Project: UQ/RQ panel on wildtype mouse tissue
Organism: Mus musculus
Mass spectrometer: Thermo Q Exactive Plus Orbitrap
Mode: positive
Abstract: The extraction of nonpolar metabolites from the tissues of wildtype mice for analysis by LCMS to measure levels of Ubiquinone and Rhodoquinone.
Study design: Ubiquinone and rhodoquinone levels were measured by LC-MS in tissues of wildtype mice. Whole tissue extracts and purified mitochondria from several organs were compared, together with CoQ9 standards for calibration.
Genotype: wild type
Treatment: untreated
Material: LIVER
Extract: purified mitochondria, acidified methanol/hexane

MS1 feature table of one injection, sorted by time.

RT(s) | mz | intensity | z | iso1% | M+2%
627 | 867.461 | 3.4e4 | - | - | -
627 | 907.516 | 7.4e4 | - | - | -
627 | 926.525 | 2.3e4 | - | - | -
627 | 874.509 | 2.6e4 | 1 | 68 | -
627 | 862.429 | 2.0e4 | - | - | -
627 | 853.552 | 1.9e4 | - | - | -
627 | 754.553 | 2.6e4 | - | - | -
627 | 929.764 | 2.2e4 | - | - | -
627 | 766.306 | 4.9e4 | - | - | -
627 | 852.568 | 3.3e4 | - | - | -
627 | 704.574 | 1.9e4 | - | - | -
628 | 857.432 | 2.2e4 | - | - | -
628 | 811.502 | 1.9e4 | - | - | -
628 | 897.484 | 2.2e4 | - | - | -
628 | 794.425 | 2.9e4 | - | - | -
628 | 872.473 | 2.1e4 | - | - | -
628 | 872.717 | 1.8e4 | - | - | -
628 | 851.491 | 2.8e4 | - | - | -
629 | 844.463 | 2.1e4 | - | - | -
629 | 766.911 | 1.9e4 | - | - | -
629 | 862.576 | 2.2e4 | - | - | -
629 | 704.585 | 2.5e4 | - | - | -
629 | 842.446 | 1.9e4 | - | - | -
629 | 805.562 | 3.3e4 | - | - | -
629 | 897.474 | 2.6e4 | - | - | -
629 | 826.472 | 2.0e4 | - | - | -
630 | 868.473 | 2.0e4 | 1 | 71 | -
630 | 704.574 | 1.9e4 | - | - | -
630 | 857.513 | 1.8e4 | - | - | -
630 | 811.608 | 2.8e4 | - | - | -
630 | 884.527 | 2.6e4 | - | - | -
630 | 729.537 | 1.9e4 | - | - | -
630 | 928.769 | 4.2e4 | - | - | -
630 | 858.430 | 1.9e4 | - | - | -
631 | 897.483 | 2.5e4 | - | - | -
631 | 766.164 | 2.0e4 | - | - | -
631 | 766.248 | 5.6e4 | 1 | 47 | -
631 | 874.500 | 2.6e4 | - | - | -
631 | 766.828 | 5.3e4 | - | - | -
631 | 856.437 | 3.4e4 | - | - | -
631 | 858.524 | 2.2e4 | - | - | -
631 | 896.477 | 1.9e4 | - | - | -
632 | 857.519 | 1.9e4 | - | - | -
632 | 786.618 | 3.6e4 | - | - | -
632 | 854.558 | 2.4e4 | - | - | -
632 | 834.241 | 1.9e4 | - | - | -
632 | 852.566 | 2.9e4 | - | - | -
632 | 803.473 | 2.4e4 | - | - | -
632 | 908.519 | 3.7e4 | - | - | -
632 | 858.542 | 2.6e4 | - | - | -
632 | 794.438 | 2.5e4 | - | - | -
632 | 884.541 | 2.9e4 | - | - | -
632 | 841.454 | 2.1e4 | - | - | -
633 | 822.601 | 3.0e4 | - | - | -
633 | 912.565 | 1.9e4 | - | - | -
634 | 704.584 | 2.6e4 | - | - | -
634 | 897.488 | 2.3e4 | - | - | -
634 | 728.537 | 2.7e4 | - | - | -
635 | 766.911 | 1.9e4 | - | - | -
635 | 908.526 | 4.1e4 | - | - | -
635 | 928.761 | 3.7e4 | - | - | -
635 | 826.487 | 2.2e4 | - | - | -
635 | 913.450 | 2.3e4 | - | - | -
635 | 766.769 | 3.6e4 | - | - | -
635 | 805.563 | 4.0e4 | - | - | -
635 | 854.556 | 2.6e4 | - | - | -
635 | 858.518 | 2.3e4 | - | - | -
635 | 856.438 | 2.4e4 | - | - | -
635 | 857.513 | 1.9e4 | - | - | -
636 | 852.570 | 3.0e4 | - | - | -
636 | 857.531 | 2.6e4 | - | - | -
636 | 890.601 | 2.6e4 | - | - | -
636 | 811.607 | 2.5e4 | - | - | -
637 | 818.422 | 2.4e4 | - | - | -
637 | 928.583 | 1.8e4 | - | - | -
637 | 805.542 | 3.8e4 | - | - | -
637 | 928.772 | 3.4e4 | - | - | -
637 | 822.598 | 3.0e4 | - | - | -
638 | 805.560 | 4.1e4 | - | - | -
638 | 656.569 | 1.9e4 | - | - | -
638 | 928.756 | 3.4e4 | - | - | -
638 | 853.558 | 1.9e4 | - | - | -
639 | 852.568 | 3.3e4 | - | - | -
639 | 923.501 | 3.0e4 | - | - | -
639 | 857.532 | 2.3e4 | - | - | -
639 | 811.500 | 2.3e4 | - | - | -
639 | 758.221 | 2.9e4 | - | - | -
639 | 826.494 | 2.4e4 | - | - | -
639 | 804.545 | 7.4e4 | - | - | -
639 | 704.587 | 2.2e4 | - | - | -
639 | 825.468 | 1.9e4 | - | - | -
640 | 822.445 | 2.6e4 | - | - | -
640 | 862.576 | 2.4e4 | - | - | -
641 | 884.543 | 3.1e4 | - | - | -
641 | 818.443 | 2.0e4 | - | - | -
641 | 897.485 | 2.5e4 | 1 | 61 | -
641 | 680.480 | 3.1e4 | - | - | -
641 | 822.604 | 3.0e4 | - | - | -
641 | 858.537 | 2.6e4 | - | - | -
641 | 818.423 | 2.5e4 | - | - | -
